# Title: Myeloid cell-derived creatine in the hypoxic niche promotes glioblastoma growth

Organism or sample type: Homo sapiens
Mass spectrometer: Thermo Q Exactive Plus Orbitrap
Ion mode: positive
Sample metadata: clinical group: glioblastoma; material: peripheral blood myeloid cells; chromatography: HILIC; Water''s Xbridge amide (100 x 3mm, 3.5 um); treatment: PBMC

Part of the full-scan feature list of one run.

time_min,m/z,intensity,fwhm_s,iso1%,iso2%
1.61,120.081,1.1e4,23,-,-
1.65,81.042,5.8e4,55,-,-
1.65,96.057,2.1e4,27,-,-
1.65,680.477,1.2e4,36,-,-
1.68,224.088,1.8e4,21,-,-
1.68,200.164,1.4e4,34,-,-
1.68,156.077,1.2e4,36,-,-
1.68,85.061,8.3e3,23,-,-
1.70,83.040,2.5e4,63,-,-
1.70,155.093,1.9e4,44,-,-
1.70,264.756,1.9e4,88,-,-
1.70,83.069,1.5e4,19,-,-
1.70,247.210,1.4e4,8,-,-
1.70,722.506,1.2e4,17,-,-
1.74,134.118,1.8e4,15,-,-
1.74,152.071,1.7e4,87,-,-
1.74,371.092,1.6e4,46,-,-
1.74,360.958,1.5e4,63,-,-
1.74,211.984,1.4e4,23,-,-
1.74,121.059,1.2e4,18,-,-
1.74,157.133,1.1e4,13,-,-
1.74,167.090,9.2e3,13,-,-
1.74,121.051,9.2e3,11,-,-
1.74,454.212,8.4e3,17,-,-
1.77,112.896,3.8e5,10,-,-
1.77,94.053,3.0e5,69,-,-
1.77,316.920,2.7e4,84,-,-
1.77,197.873,2.1e4,38,-,-
1.77,156.877,1.6e4,12,-,-
1.77,287.780,1.4e4,111,-,-
1.77,149.071,1.3e4,19,-,-
1.77,141.913,9.6e3,17,-,-
1.77,392.906,8.4e3,17,-,-
1.80,150.058,3.8e4,34,-,-
1.80,138.055,1.5e4,30,-,-
1.80,304.742,1.4e4,40,-,-
1.80,283.175,1.3e4,23,-,-
1.80,61.048,1.1e4,42,-,-
1.80,387.179,1.0e4,44,-,-
1.80,207.113,9.8e3,21,-,-
1.84,189.179,1.8e4,67,-,-
1.87,102.055,6.5e4,95,-,-
1.87,83.088,1.9e4,44,-,-
1.87,721.505,1.7e4,55,-,-
1.87,189.052,1.3e4,34,-,-
1.87,319.982,1.2e4,33,-,-
1.87,201.026,9.9e3,12,-,-
1.87,174.112,9.6e3,12,-,-
1.90,115.063,2.6e4,36,-,-
1.90,165.102,1.9e4,80,-,-
1.90,271.806,1.2e4,17,-,-
1.90,156.984,1.1e4,29,-,-
1.90,186.112,1.1e4,28,-,-
1.90,154.097,1.0e4,18,-,-
1.90,83.020,8.6e3,12,-,-
1.93,80.049,4.1e4,70,-,-
1.93,334.693,1.7e4,52,-,-
1.93,75.100,1.6e4,32,-,-
1.93,112.112,1.3e4,70,-,-
1.96,117.113,2.7e5,12,-,-
1.96,223.053,1.3e4,18,-,-
1.96,102.128,1.0e4,44,-,-
2.00,81.988,3.0e5,16,-,-
2.00,80.037,4.0e4,57,-,-
2.00,68.050,1.9e4,61,-,-
2.00,366.975,1.7e4,48,-,-
2.00,145.133,1.3e4,32,-,-
2.00,265.820,1.2e4,18,-,-
2.00,74.071,1.2e4,19,-,-
2.00,158.096,1.2e4,17,-,-
2.00,112.087,9.2e3,25,-,-
2.03,108.068,3.7e5,14,-,-
2.03,83.057,4.8e4,40,-,-
2.03,83.069,3.1e4,23,-,-
2.03,96.057,1.9e4,19,-,-
2.03,81.053,1.6e4,38,-,-
2.03,488.358,1.3e4,53,-,-
2.03,81.036,1.3e4,54,-,-
2.03,298.186,1.1e4,19,-,-
2.06,186.828,4.2e4,135,-,-
2.06,154.880,2.2e4,25,-,-
2.06,139.945,1.4e4,8,-,-
2.06,356.684,1.4e4,14,-,-
2.06,302.244,1.3e4,12,-,-
2.06,200.008,1.3e4,33,-,-
2.06,115.095,1.3e4,40,-,-
2.09,112.896,3.6e5,33,-,-
2.09,376.932,2.3e4,87,-,-
2.09,126.091,1.8e4,34,-,-
2.09,207.078,1.8e4,25,-,-
2.09,166.107,1.6e4,26,-,-
2.09,123.971,1.6e4,57,-,-
2.09,398.241,1.1e4,12,-,-
2.09,168.113,8.2e3,27,-,-
2.12,244.787,3.5e4,76,-,-
2.12,228.813,2.1e4,37,-,-
2.12,156.877,2.0e4,17,-,-
2.12,60.058,1.8e4,50,-,-
2.12,230.248,1.8e4,34,-,-
2.12,196.118,1.6e4,20,-,-
